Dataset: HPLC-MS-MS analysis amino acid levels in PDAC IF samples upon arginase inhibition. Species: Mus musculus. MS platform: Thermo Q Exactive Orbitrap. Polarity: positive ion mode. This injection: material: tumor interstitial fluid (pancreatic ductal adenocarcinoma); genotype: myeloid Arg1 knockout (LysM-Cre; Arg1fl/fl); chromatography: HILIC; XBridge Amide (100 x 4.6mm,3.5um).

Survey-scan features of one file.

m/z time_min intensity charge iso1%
65.0193 5.53 5.0e4 - -
210.1962 5.53 4.6e4 - -
330.3362 5.56 2.6e5 1 18
446.2941 5.56 1.6e5 - -
314.2168 5.56 1.6e5 - -
138.0911 5.56 1.2e5 - -
460.3103 5.56 1.1e5 - -
416.2847 5.56 9.3e4 - -
444.2981 5.56 7.0e4 - -
101.0944 5.56 6.9e4 - -
400.2713 5.56 6.1e4 - -
473.3186 5.56 5.9e4 - -
213.1596 5.56 3.8e4 - -
360.3618 5.58 7.2e5 1 25
174.1487 5.58 4.0e5 - -
270.3152 5.58 3.7e5 - -
288.2893 5.58 3.5e5 1 22
431.2394 5.58 3.2e5 - -
298.3464 5.58 3.2e5 - -
299.1612 5.58 2.7e5 - -
242.2839 5.58 2.4e5 1 25
335.2211 5.58 2.4e5 - -
326.3774 5.58 2.2e5 - -
282.2787 5.58 1.9e5 - -
96.8021 5.58 1.6e5 - -
358.2426 5.58 1.6e5 - -
313.3209 5.58 1.5e5 - -
402.2689 5.58 1.4e5 - -
246.1518 5.58 1.4e5 - -
369.2855 5.58 1.3e5 - -
317.2107 5.58 1.3e5 - -
316.3202 5.58 1.1e5 - -
490.3202 5.58 1.0e5 - -
299.1487 5.58 9.2e4 - -
243.0990 5.58 7.0e4 - -
467.2242 5.58 6.8e4 - -
274.2739 5.58 6.1e4 - -
91.0530 5.58 5.3e4 - -
469.1946 5.58 5.1e4 - -
89.0574 5.58 4.1e4 - -
250.2009 5.58 3.7e4 - -
146.0599 5.58 3.1e4 - -
402.3573 5.61 8.6e5 1 26
456.4037 5.61 7.7e5 1 29
476.3057 5.61 5.6e5 1 24
454.3884 5.61 4.5e5 1 26
302.3048 5.61 4.0e5 1 24
430.3886 5.61 4.0e5 1 34
214.2526 5.61 3.8e5 1 13
452.3728 5.61 3.6e5 1 23
286.3100 5.61 3.5e5 1 18
422.3255 5.61 3.2e5 1 23
283.1748 5.61 3.1e5 1 11
314.3412 5.61 2.9e5 1 21
450.3583 5.61 2.9e5 1 34
200.2370 5.61 2.7e5 - -
371.3262 5.61 2.5e5 - -
414.3569 5.61 2.4e5 1 21
446.3248 5.61 2.0e5 1 22
184.0732 5.61 2.0e5 - -
484.4353 5.61 1.9e5 1 26
476.3723 5.61 1.7e5 1 31
318.2786 5.61 1.6e5 - -
368.4244 5.61 1.6e5 - -
244.2632 5.61 1.3e5 - -
369.3829 5.61 1.3e5 - -
472.3413 5.61 1.3e5 - -
285.2897 5.61 1.2e5 - -
480.4041 5.61 1.1e5 - -
467.2999 5.61 1.0e5 2 42
206.9817 5.61 1.0e5 - -
272.2944 5.61 9.5e4 - -
325.2270 5.61 9.1e4 - -
399.3571 5.61 9.0e4 - -
218.1901 5.61 8.9e4 - -
348.3249 5.61 8.6e4 - -
379.2482 5.61 8.4e4 - -
327.2003 5.61 8.3e4 - -
124.9997 5.61 8.2e4 - -
320.2942 5.61 7.8e4 - -
442.3880 5.61 7.3e4 - -
374.3267 5.61 7.1e4 - -
352.2474 5.61 7.0e4 - -
193.1558 5.61 7.0e4 - -
474.3565 5.61 7.0e4 - -
312.3616 5.61 6.9e4 - -
416.3725 5.61 6.4e4 - -
482.4195 5.61 6.1e4 - -
268.2034 5.61 6.0e4 - -
391.1876 5.61 5.3e4 - -
423.1976 5.61 5.3e4 - -
354.2745 5.61 4.4e4 - -
130.0649 5.61 3.4e4 - -
468.3251 5.61 3.4e4 - -
85.0275 5.61 2.8e4 - -
212.1490 5.63 7.6e5 - -
365.1565 5.63 7.3e5 1 22
321.1304 5.63 7.1e5 1 13
463.1251 5.63 6.8e5 1 18
409.1826 5.63 5.6e5 1 13
